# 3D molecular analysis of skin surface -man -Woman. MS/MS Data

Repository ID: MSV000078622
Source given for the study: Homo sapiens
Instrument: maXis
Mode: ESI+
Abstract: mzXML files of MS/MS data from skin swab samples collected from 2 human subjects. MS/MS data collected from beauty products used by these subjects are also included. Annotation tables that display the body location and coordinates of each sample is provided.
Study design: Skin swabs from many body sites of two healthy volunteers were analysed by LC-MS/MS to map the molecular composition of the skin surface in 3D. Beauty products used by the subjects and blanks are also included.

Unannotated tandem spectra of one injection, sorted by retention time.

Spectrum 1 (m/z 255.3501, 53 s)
    110.9949/98
    122.9613/70
    128.9820/56
    135.1142/81
    164.9182/61
    164.9846/67
    167.0408/100
    188.8057/11
    208.0681/81
    209.9379/83
    212.9877/54
    217.0346/85
    237.1104/94
    239.1369/70
    253.0576/63

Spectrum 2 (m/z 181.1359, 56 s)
    97.9685/41
    113.9641/33
    139.9563/35
    141.9566/100
    146.0932/32
    157.9733/44
    165.0920/41

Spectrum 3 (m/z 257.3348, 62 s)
    112.0266/100
    166.1188/74
    175.0188/36
    187.9836/62
    195.0577/100
    213.2142/87
    219.0235/91
    230.7830/72
    232.9919/87
    237.2329/92
    239.1769/49

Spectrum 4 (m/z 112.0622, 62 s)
    89.5082/100
    90.5031/18
    93.0402/56
    103.4263/60

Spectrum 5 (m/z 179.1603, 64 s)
    99.0577/72
    119.0021/62
    122.0539/54
    136.0734/100
    139.9609/43
    140.9612/77
    160.0911/64
    164.0505/61
    171.0378/36

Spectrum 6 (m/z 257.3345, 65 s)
    97.0970/71
    145.1183/71
    162.9056/35
    164.9207/91
    166.9765/75
    173.1521/100
    173.8992/51
    174.1538/85
    177.0861/85
    181.1633/82
    184.9187/95
    198.0678/73
    199.9063/87
    215.2004/89
    219.2122/53
    239.1492/98
    255.1288/76
    255.2432/65

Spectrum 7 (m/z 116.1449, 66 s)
    114.0898/100

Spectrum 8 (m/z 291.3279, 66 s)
    102.0447/14
    115.0308/14
    115.0564/19
    124.0559/8
    139.0325/12
    147.0422/22
    160.1310/100
    161.1334/24
    207.0646/15
    207.1104/15
    208.0622/15
    217.0755/14
    248.0464/14
    273.1850/8
    273.2136/25
    275.8620/7
    289.0743/22

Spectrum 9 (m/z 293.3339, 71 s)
    96.0762/20
    120.0857/14
    123.0408/26
    134.0110/26
    139.0421/34
    139.1102/34
    160.1317/100
    161.0520/28
    161.1328/66
    165.0512/21
    173.0921/23
    182.9759/24
    189.0466/15
    207.0630/28
    214.9526/14
    232.0880/29
    235.2025/28
    245.0443/16
    249.1512/18
    250.9636/26
    274.2191/32
    278.0978/30
    291.2270/52

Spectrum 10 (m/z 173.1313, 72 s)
    92.8965/39
    100.9843/45
    109.0996/36
    115.0331/31
    125.9605/47
    125.9873/38
    132.0046/100
    138.1193/58
    152.0355/64
    152.9668/24
    155.1080/69
    156.0188/36
    158.0021/39
    158.1122/49
    159.0984/39
    164.9900/54

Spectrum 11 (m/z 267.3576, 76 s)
    95.0820/64
    97.0734/58
    109.1015/59
    111.0829/63
    111.1416/43
    148.9133/63
    165.0893/45
    177.0079/45
    184.9972/49
    199.1698/53
    205.0153/48
    207.0159/50
    207.0904/45
    209.0811/77
    210.9654/48
    218.9529/52
    222.0317/88
    223.1152/45
    230.0369/65
    233.1225/53
    233.2258/40
    237.1439/55
    239.0445/50
    248.9435/41
    249.2639/57
    251.1681/56
    265.1413/100
    265.2064/42

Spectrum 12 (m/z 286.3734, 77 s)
    109.0973/44
    112.0202/54
    125.1308/61
    127.0883/15
    131.0016/100
    144.0988/25
    153.1240/40
    173.0866/44
    185.1216/7
    187.1441/16
    192.9733/54
    194.0085/36
    227.1637/53
    229.0209/43
    231.8996/39
    232.0724/49
    236.2561/31
    240.1933/40
    242.9489/88
    242.9768/52
    243.0606/44
    244.2471/40
    267.1929/28
    267.2320/31
    267.2677/49
    278.0010/55
    284.2901/36

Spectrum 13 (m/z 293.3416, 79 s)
    101.0401/9
    104.9027/9
    112.0224/11
    117.9603/6
    120.0775/11
    121.0841/8
    123.0391/15
    139.0363/12
    147.0399/6
    158.1133/7
    160.0534/6
    160.1318/100
    161.1323/15
    166.0847/20
    167.0871/9
    186.0814/10
    189.8187/8
    204.0123/12
    207.0704/10
    213.0080/11
    238.1686/10
    246.8039/11
    251.0705/12
    273.2159/10
    273.8893/9
    274.2155/10
    277.0466/9
    291.0841/8

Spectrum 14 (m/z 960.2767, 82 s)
    291.7365/65
    317.6805/100
    636.8544/63
    722.7678/54
    808.1367/45
    821.7810/51
    822.8538/51
    824.1214/18
    843.0797/34
    849.7197/42
    867.1980/69
    867.4148/83
    871.9743/49
    940.6169/18
    944.0009/49

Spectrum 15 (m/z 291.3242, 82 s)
    91.0321/37
    102.0910/17
    115.0928/37
    123.0386/38
    142.1212/25
    160.1315/100
    161.1378/43
    162.1447/44
    189.0492/46
    244.9476/49
    245.1501/34
    247.9276/25
    253.9036/25
    263.1689/30
    273.2123/47
    276.1036/8
    288.9021/33
    289.1998/32

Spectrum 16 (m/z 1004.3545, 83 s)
    384.8236/14
    398.2335/10
    649.7946/8
    682.9485/16
    757.2677/9
    768.3580/21
    788.2084/7
    798.8865/20
    830.9216/15
    834.4241/17
    840.9203/24
    850.9730/17
    920.7308/14
    929.3548/5
    943.9932/100
    944.0865/17
    944.2332/8
    944.9944/44
    945.6768/5
    945.9521/13
    947.0234/13
    952.3767/8

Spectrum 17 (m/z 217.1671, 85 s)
    84.0443/16
    96.0430/18
    123.1202/15
    127.0503/11
    140.8451/14
    143.0679/14
    144.0082/7
    144.0795/100
    145.0296/13
    145.0872/13
    152.9469/8
    154.9963/11
    157.1416/8
    174.9913/19
    183.0963/18
    185.2111/5
    198.0650/9
    201.0023/14

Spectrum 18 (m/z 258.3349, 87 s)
    100.9862/93
    133.0819/78
    150.9675/41
    151.0946/61
    177.1842/63
    182.0913/72
    199.0914/100
    203.1379/80
    214.9962/57
    216.1941/35
    256.2712/96

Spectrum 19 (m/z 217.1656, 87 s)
    100.9862/13
    114.0470/11
    114.9008/8
    128.0572/7
    128.9798/10
    130.9625/13
    144.0782/100
    145.0766/10
    155.1401/9
    156.0610/11
    171.0841/11
    173.1078/11
    174.9848/7
    176.9301/10
    177.0121/10
    181.0938/9
    183.0936/9
    184.1080/11
    187.9210/11
    197.2399/9
    198.0932/4
    199.1841/6
    199.9515/8
    209.0539/12
    215.0547/8
    215.0869/11
    215.1364/9
    215.2532/7

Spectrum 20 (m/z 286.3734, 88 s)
    104.0729/67
    129.0521/88
    130.9989/100
    140.1023/74
    164.9822/64
    186.9811/62
    193.9993/55
    211.0380/67
    215.0634/79
    215.1977/72
    227.0081/62
    239.0233/47
    255.0495/64

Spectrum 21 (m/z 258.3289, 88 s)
    123.0739/73
    131.1060/84
    166.9792/50
    167.0692/75
    169.9752/66
    185.9866/52
    222.7857/18
    223.0434/71
    225.1293/77
    239.0602/75
    239.1432/100
    239.2417/57
    251.1558/63

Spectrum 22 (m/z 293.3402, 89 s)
    105.0720/37
    106.0677/30
    120.0816/23
    123.0408/30
    139.0374/30
    142.0498/27
    142.1186/34
    160.1310/100
    161.1353/20
    161.9978/42
    162.0636/31
    166.0839/36
    167.0924/40
    231.0977/36
    242.8873/32
    253.0958/35
    266.0529/31
    273.2184/65
    289.7347/42
    291.0764/34
    291.1964/24
    291.2235/10

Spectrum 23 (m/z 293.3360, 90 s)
    126.1146/51
    136.0735/36
    139.0397/97
    142.1257/38
    158.1134/50
    158.1660/13
    160.1317/100
    161.1302/38
    164.0684/39
    166.0856/83
    169.0012/42
    197.1924/31
    202.1013/32
    213.2231/20
    237.2423/27
    246.1668/58
    257.1353/21
    273.2182/49
    286.7247/47
    291.0854/69
    291.2312/33

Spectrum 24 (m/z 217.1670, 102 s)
    105.0271/15
    112.0245/23
    112.9510/18
    113.9684/14
    115.0544/18
    115.1099/16
    125.9850/19
    129.9919/19
    144.0771/100
    145.0885/21
    152.9593/19
    156.1231/19
    156.9870/13
    157.9784/17
    164.0990/22
    170.0530/19
    170.1542/18
    171.0275/15
    173.0973/16
    174.9900/18
    176.9777/13
    177.0015/16
    181.0724/18
    181.0911/20
    183.0377/22
    189.1559/16
    193.9893/21
    204.0039/22

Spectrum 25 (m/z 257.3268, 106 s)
    112.9849/64
    115.0715/91
    165.0231/93
    166.0907/59
    195.9593/84
    212.0335/61
    223.0442/84
    231.9333/64
    238.0521/100
    243.1664/100
    255.2275/98
    255.2688/75

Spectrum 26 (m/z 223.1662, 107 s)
    131.0012/74
    141.9613/74
    142.9524/56
    143.0024/26
    147.9632/50
    151.0947/79
    159.9679/55
    162.1118/66
    174.9900/100
    177.0051/73
    180.0003/21
    180.9868/44
    182.9464/52
    182.9785/53
    184.9785/73
    185.9269/63
    193.0980/74
    198.0036/73
    203.0274/50
    203.9982/52
    204.9856/85
    206.9990/52
    221.0872/45
    221.1937/71

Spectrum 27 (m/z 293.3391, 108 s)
    111.0411/71
    136.0712/72
    139.0398/78
    140.0387/41
    140.1047/53
    142.1183/50
    160.1318/54
    161.1328/100
    166.0882/67
    207.0620/24
    234.8791/35
    235.0529/63
    237.7882/38
    253.1021/58
    273.2166/33
    291.0877/29

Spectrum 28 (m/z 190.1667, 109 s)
    107.9326/21
    110.9740/24
    118.0793/21
    122.9636/22
    125.9605/17
    125.9806/20
    127.0662/26
    132.0991/21
    133.9650/24
    142.0475/17
    144.1001/100
    144.9580/24
    144.9867/23
    145.0490/22
    145.1001/21
    146.9750/20
    147.9608/21
    147.9851/19
    148.9670/18
    149.9642/49
    150.9505/22
    151.9566/18
    158.1161/36
    167.9744/31
    168.9082/24
    170.9704/20
    172.0943/45
    174.9782/25

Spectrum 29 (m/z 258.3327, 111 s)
    112.9870/80
    115.1099/62
    123.0121/64
    131.9984/61
    142.1162/66
    185.1626/87
    187.0737/64
    188.8824/52
    201.1830/61
    203.1295/100
    208.1400/87
    209.9525/56
    219.9289/51
    239.1433/48

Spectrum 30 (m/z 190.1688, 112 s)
    102.9392/28
    108.9354/37
    118.0793/43
    121.9661/10
    142.9786/38
    144.0418/39
    144.1006/100
    144.9531/31
    149.9668/33
    150.0911/36
    150.9725/42
    167.9784/37
    168.9857/45
    170.9729/39
    172.0940/40
    178.9648/34

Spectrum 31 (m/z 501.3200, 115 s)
    156.9397/24
    177.0068/58
    201.8807/100
    212.9849/48
    261.0234/61
    314.7754/56
    316.8972/50
    323.2194/53
    331.9636/47
    370.7386/52
    374.9574/61
    383.0886/39
    393.8736/36
    410.9125/45
    410.9810/56
    411.0294/29
    411.2433/21
    414.8911/29
    427.9704/55
    429.9156/61
    430.9641/30
    441.3086/45
    444.1331/58
    455.0520/55
    458.1602/38
    463.2682/52

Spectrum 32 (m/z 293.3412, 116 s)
    101.0561/20
    114.1022/25
    117.9516/28
    118.1527/20
    124.9908/18
    139.0378/24
    140.1117/19
    142.1161/24
    143.0452/22
    147.0448/21
    160.1316/100
    163.9002/19
    165.0613/36
    170.8687/21
    203.0783/32
    205.1536/19
    220.9746/15
    225.0426/16
    228.0495/30
    231.2156/27
    234.9583/21
    244.8853/23
    251.0737/23
    272.8860/14
    273.2147/26
    286.8695/16
    291.0832/29

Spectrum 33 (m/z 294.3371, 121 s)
    102.0913/77
    103.0038/32
    103.0947/100
    112.1151/77
    130.9989/21
    134.8322/64
    136.0758/70
    139.0467/51
    160.0006/57
    160.1306/83
    161.1377/98
    172.0595/62
    185.0812/62
    210.0735/81
    236.0576/79
    255.2592/62
    272.8827/55
    278.1672/21
    290.3615/43
    291.8893/64
    292.2396/64

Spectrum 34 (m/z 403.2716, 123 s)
    132.0669/100
    158.9728/24
    193.0758/39
    305.0306/5
    311.0128/53
    329.0118/27
    343.1142/38
    343.3897/20
    346.7719/11
    357.1042/30
    385.2023/26
    401.2769/30

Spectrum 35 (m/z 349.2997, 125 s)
    120.0944/34
    138.0350/32
    142.0665/28
    149.0156/39
    153.0505/33
    155.0609/34
    160.1291/39
    170.0609/25
    185.0804/100
    186.0871/33
    201.8667/38
    233.0682/13
    239.0326/41
    258.9926/31
    259.0214/23
    260.9207/25
    262.1758/21
    271.0781/19
    293.0943/33
    295.8224/20
    300.9645/19
    301.8869/32
    303.0809/27
    305.0830/41
    307.0114/17
    318.0425/26
    335.0707/28

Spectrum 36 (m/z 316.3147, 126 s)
    95.0084/41
    100.0425/52
    106.0472/53
    128.1044/37
    130.9982/45
    159.1159/39
    167.0769/48
    168.9649/49
    170.0556/35
    182.0591/49
    182.0859/35
    183.0942/42
    185.0753/59
    197.0798/100
    209.0308/51
    209.0760/43
    211.0697/39
    218.9708/38
    219.0972/44
    223.0560/45
    223.9306/40
    231.0704/43
    253.1115/55
    257.1001/38
    259.0544/42
    262.1047/45
    280.2321/39
    281.0946/62

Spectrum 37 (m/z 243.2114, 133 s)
    106.9590/48
    108.9167/32
    132.1000/48
    133.0980/52
    139.9775/52
    142.0830/52
    160.0686/37
    160.9661/54
    167.1078/47
    169.1357/37
    169.1538/36
    170.9755/87
    179.0645/66
    188.0001/68
    195.1051/54
    197.1252/100
    198.1292/77
    199.0634/32
    208.0137/51
    208.1056/36
    208.1371/54
    209.1115/44
    218.0796/38
    224.0289/59
    225.1269/52
    229.1447/33
    235.0530/38
    241.1308/40

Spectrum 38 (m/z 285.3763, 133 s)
    107.0825/56
    115.0309/62
    121.0580/50
    130.9987/87
    163.1090/46
    165.0844/68
    170.0193/72
    185.9215/47
    193.9949/93
    194.9384/54
    195.1746/62
    205.1993/54
    216.8267/69
    222.0379/60
    225.2218/79
    227.0081/63
    228.0136/46
    239.1433/74
    244.9975/74
    247.1012/57
    251.1464/79
    253.0800/51
    259.9604/50
    265.9556/49
    266.2574/54
    283.1473/100
    283.1759/88
    283.2581/49

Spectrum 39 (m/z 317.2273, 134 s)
    115.0352/24
    124.9664/23
    132.0967/28
    139.0351/25
    141.0484/24
    164.0404/26
    174.1356/43
    178.0541/24
    178.9660/27
    182.0618/32
    185.0795/30
    187.1117/31
    188.9535/35
    194.0554/34
    197.0775/60
    198.0736/27
    198.1436/29
    209.0810/100
    213.0082/36
    223.0680/31
    225.0755/24
    227.0882/48
    232.9861/30
    251.0908/36
    263.0818/38
    265.0963/27
    281.0989/42
    287.0686/40

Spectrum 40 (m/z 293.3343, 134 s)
    98.0937/48
    127.9581/30
    142.1210/49
    147.0400/19
    160.1324/100
    161.1319/33
    197.9868/36
    200.0585/34
    201.0109/30
    206.0325/24
    217.0993/23
    230.0191/32
    235.0499/40
    235.0896/23
    236.0485/29
    242.9276/11
    263.0172/37
    273.2102/32
    274.2223/26
    277.1429/22
    291.1998/14
    291.2270/18

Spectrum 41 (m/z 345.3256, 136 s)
    133.0830/19
    139.0374/15
    141.1004/20
    154.0580/32
    166.0830/15
    177.1075/29
    185.0775/100
    187.1117/15
    191.0628/18
    201.1181/15
    214.1157/27
    215.1006/23
    216.1065/17
    230.1942/21
    231.2520/20
    246.1445/28
    250.9572/15
    251.0865/16
    252.0648/16
    282.0605/17
    282.1808/18
    282.9970/15
    287.0888/15
    291.1964/17
    300.1936/19
    311.1708/16
    327.1999/50
    328.1901/16

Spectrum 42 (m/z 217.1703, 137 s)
    125.0776/100
    150.9703/92
    155.8597/81
    165.0026/89
    172.9769/87
    181.0805/85
    183.1347/60
    215.0576/81
    215.1148/68

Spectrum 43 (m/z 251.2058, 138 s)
    130.1145/39
    161.0747/7
    164.9745/38
    189.2272/47
    191.0683/47
    192.9764/100
    194.0836/35
    195.2052/40
    202.0504/60
    208.1314/48
    218.0444/62
    220.9984/40
    221.0517/52
    225.1233/32
    226.1096/51
    226.7564/55
    229.2411/23
    232.0667/40
    232.0954/22
    233.2565/35
    249.1071/51
    249.1668/52

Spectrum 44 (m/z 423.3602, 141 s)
    115.0330/70
    140.0434/69
    173.0816/54
    176.0233/53
    183.0619/44
    275.0631/44
    291.0877/67
    327.0765/69
    336.3174/100
    355.1216/53
    363.0056/53
    379.0876/27
    380.2352/44
    403.2365/39
    405.1847/33
    414.2914/41
    415.8035/54
    415.9171/57
    419.6996/64
    421.1685/63

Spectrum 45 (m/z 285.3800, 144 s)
    97.9874/23
    123.1137/18
    148.9525/23
    148.9865/17
    163.1095/21
    193.9932/30
    196.0569/10
    202.1212/21
    209.1979/14
    211.1248/17
    222.0618/5
    223.0889/15
    226.1277/16
    228.0948/23
    237.0096/16
    241.0489/22
    242.0261/16
    243.1325/13
    243.2287/17
    245.0101/36
    265.2844/20
    266.0271/21
    267.1480/8
    268.1604/19
    283.1104/100
    283.1516/33
    283.2416/12

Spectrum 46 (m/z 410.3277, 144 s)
    133.0292/100
    155.0658/79
    161.1303/39
    164.9158/32
    171.9135/79
    181.0511/100
    196.8797/84
    213.1071/61
    223.1454/82
    229.9649/95
    258.1479/91
    287.0822/88
    309.3659/75
    317.2553/34
    317.7730/23
    320.9983/62
    333.9063/71
    349.1216/50
    350.1187/71
    350.8862/52
    351.9156/70
    356.0299/68
    360.7499/80
    391.0633/68
    408.1424/91

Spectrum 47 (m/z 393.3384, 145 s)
    120.0748/68
    130.9967/55
    135.0010/69
    149.0178/88
    167.0693/58
    172.0570/69
    183.1132/71
    184.9893/60
    198.1100/68
    207.1336/63
    227.0532/68
    230.0101/77
    245.0412/75
    251.1212/55
    263.0786/51
    279.0609/46
    296.9735/57
    299.0792/100
    300.0228/68
    308.0862/65
    313.9148/78
    327.1846/57
    331.0544/65
    336.0293/48
    337.0952/55
    347.1019/62
    348.1852/46
    386.6841/68

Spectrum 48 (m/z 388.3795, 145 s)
    106.0268/23
    108.0980/23
    119.0869/29
    123.0872/26
    131.0719/23
    133.0636/22
    133.0866/18
    148.9136/28
    149.0156/26
    151.1486/23
    161.1353/23
    172.9272/25
    177.1128/32
    181.9733/26
    202.0392/31
    207.0105/25
    207.1347/73
    209.1345/25
    233.1046/20
    245.0412/28
    263.0076/29
    305.0238/23
    327.2101/23
    369.1849/20
    371.2268/100
    372.2328/19
    373.2202/29
    386.1951/22

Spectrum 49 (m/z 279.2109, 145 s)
    98.9707/35
    120.0770/100
    133.8751/61
    151.0678/50
    156.0809/8
    156.9497/35
    199.1252/64
    200.9940/58
    233.0135/55
    243.1572/41
    244.0175/50
    244.9727/70
    252.9344/13
    261.0107/38
    279.2072/15

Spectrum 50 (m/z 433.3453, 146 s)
    129.9646/60
    179.9628/100
    251.0484/55
    259.0531/50
    280.0954/77
    282.0803/58
    283.1508/75
    285.7752/52
    305.0965/75
    311.0056/38
    325.0893/30
    333.0737/82
    341.9088/53
    351.1988/65
    358.1276/57
    364.4057/43
    381.1396/97
    394.6635/38
    400.7786/53
    414.2385/33
    431.1291/62
    431.2531/53

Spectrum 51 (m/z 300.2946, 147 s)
    99.0399/35
    130.9966/42
    141.0648/49
    145.0536/35
    187.2014/38
    193.1421/58
    241.0732/35
    247.2418/56
    251.9762/36
    252.0963/52
    257.2502/100
    258.2498/36
    259.2838/55
    280.2253/44
    281.1120/42
    285.1230/31
    285.2742/14
